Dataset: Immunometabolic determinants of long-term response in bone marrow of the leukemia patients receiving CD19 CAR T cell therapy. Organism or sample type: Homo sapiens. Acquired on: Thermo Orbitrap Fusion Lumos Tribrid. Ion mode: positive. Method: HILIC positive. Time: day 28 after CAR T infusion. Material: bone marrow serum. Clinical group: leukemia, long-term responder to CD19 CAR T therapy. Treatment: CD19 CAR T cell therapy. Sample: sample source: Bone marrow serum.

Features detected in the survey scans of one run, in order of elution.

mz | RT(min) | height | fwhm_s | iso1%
513.3378 | 5.54 | 6.8e5 | 5 | -
97.0760 | 5.54 | 5.5e5 | 16 | -
139.1230 | 5.54 | 5.4e5 | 16 | -
166.0723 | 5.54 | 4.2e5 | 3 | -
169.0607 | 5.54 | 3.2e5 | 7 | -
130.1590 | 5.54 | 3.1e5 | 16 | -
361.1833 | 5.54 | 2.7e5 | 7 | -
115.0866 | 5.54 | 2.4e5 | 6 | -
172.0869 | 5.54 | 2.3e5 | 5 | -
356.2280 | 5.54 | 2.3e5 | 6 | -
196.1444 | 5.54 | 2.3e5 | 16 | -
136.0618 | 5.54 | 2.1e5 | 14 | -
145.0760 | 5.54 | 2.0e5 | 14 | -
313.2738 | 5.55 | 1.0e6 | 2 | -
146.0601 | 5.55 | 7.3e5 | 3 | 13
118.0651 | 5.55 | 7.3e5 | 5 | -
129.1022 | 5.55 | 7.2e5 | 6 | -
144.0808 | 5.55 | 5.5e5 | 5 | -
528.3072 | 5.55 | 5.3e5 | 2 | -
298.1147 | 5.55 | 5.3e5 | 4 | -
294.1338 | 5.55 | 3.8e5 | 14 | -
91.0542 | 5.55 | 3.6e5 | 6 | -
220.1334 | 5.55 | 3.6e5 | 9 | -
94.1356 | 5.55 | 3.4e5 | 5 | -
175.0866 | 5.55 | 2.8e5 | 13 | -
229.0038 | 5.55 | 2.5e5 | 21 | -
356.1678 | 5.55 | 2.4e5 | 5 | -
226.1803 | 5.55 | 2.1e5 | 14 | -
280.1366 | 5.55 | 2.0e5 | 6 | -
285.0945 | 5.55 | 1.9e5 | 16 | -
266.1655 | 5.55 | 1.9e5 | 13 | -
412.3058 | 5.55 | 5.0e5 | 2 | -
149.0961 | 5.55 | 3.8e5 | 16 | -
144.9822 | 5.55 | 3.8e5 | 21 | -
238.1439 | 5.55 | 3.1e5 | 13 | -
82.0525 | 5.55 | 2.9e5 | 9 | -
190.0975 | 5.55 | 2.5e5 | 6 | -
538.3497 | 5.55 | 2.2e5 | 3 | -
158.1539 | 5.56 | 1.4e6 | 4 | 13
504.3071 | 5.56 | 9.6e5 | 3 | 36
341.3048 | 5.56 | 6.4e5 | 2 | -
466.2923 | 5.56 | 3.7e5 | 2 | 33
533.2545 | 5.56 | 3.4e5 | 13 | -
444.3795 | 5.56 | 3.1e5 | 15 | -
170.0600 | 5.56 | 2.5e5 | 5 | -
129.0658 | 5.56 | 2.0e5 | 13 | -
422.2902 | 5.56 | 2.0e5 | 2 | -
261.0676 | 5.56 | 1.9e5 | 5 | -
388.3056 | 5.57 | 1.3e6 | 2 | 22
599.5029 | 5.57 | 9.9e5 | 2 | 37
339.2892 | 5.57 | 6.9e5 | 3 | -
202.1802 | 5.57 | 5.7e5 | 16 | -
210.9931 | 5.57 | 5.3e5 | 17 | -
111.0916 | 5.57 | 3.2e5 | 15 | -
88.0505 | 5.57 | 3.1e5 | 13 | -
288.2534 | 5.57 | 2.9e5 | 13 | -
228.2072 | 5.57 | 2.6e5 | 3 | -
490.2799 | 5.57 | 2.1e5 | 14 | -
118.1226 | 5.58 | 1.4e6 | 2 | -
386.2900 | 5.58 | 1.3e6 | 3 | 20
603.5341 | 5.58 | 1.1e6 | 2 | 33
105.0658 | 5.58 | 6.9e5 | 6 | -
400.2540 | 5.58 | 5.4e5 | 8 | -
601.5179 | 5.58 | 4.7e5 | 2 | -
300.2171 | 5.58 | 4.0e5 | 6 | -
202.2165 | 5.58 | 3.0e5 | 17 | -
352.3058 | 5.58 | 2.3e5 | 24 | -
262.1915 | 5.58 | 1.9e5 | 13 | -
358.2588 | 5.59 | 1.2e6 | 8 | 23
337.2737 | 5.59 | 1.1e6 | 2 | 22
252.0197 | 5.59 | 9.2e5 | 17 | -
500.2748 | 5.59 | 8.4e5 | 2 | 24
577.5183 | 5.59 | 6.6e5 | 2 | 36
544.1192 | 5.59 | 4.8e5 | 2 | -
356.2432 | 5.59 | 2.9e5 | 3 | -
266.1387 | 5.59 | 2.8e5 | 14 | -
466.3287 | 5.59 | 2.6e5 | 2 | -
618.3418 | 5.59 | 2.1e5 | 3 | -
251.1278 | 5.59 | 2.1e5 | 3 | -
585.2704 | 5.60 | 1.4e6 | 4 | 41
575.5028 | 5.60 | 1.3e6 | 2 | 39
130.0651 | 5.60 | 1.2e6 | 3 | -
313.2738 | 5.60 | 1.2e6 | 2 | 22
540.3655 | 5.60 | 9.3e5 | 3 | 25
156.1131 | 5.60 | 7.3e5 | 10 | 8
440.2772 | 5.60 | 5.5e5 | 2 | 29
436.2822 | 5.60 | 4.6e5 | 2 | -
326.1961 | 5.60 | 4.0e5 | 4 | 25
330.2275 | 5.60 | 4.0e5 | 4 | -
269.0995 | 5.60 | 3.8e5 | 13 | -
581.2389 | 5.60 | 3.5e5 | 3 | -
116.1070 | 5.60 | 3.3e5 | 12 | -
228.0198 | 5.60 | 3.1e5 | 23 | -
560.2884 | 5.60 | 2.9e5 | 5 | -
510.3185 | 5.60 | 2.2e5 | 3 | -
476.2759 | 5.61 | 1.2e6 | 3 | 29
384.2743 | 5.61 | 4.3e5 | 3 | -
317.1572 | 5.61 | 3.9e5 | 5 | -
549.4873 | 5.61 | 3.0e5 | 3 | -
308.2797 | 5.61 | 2.3e5 | 24 | -
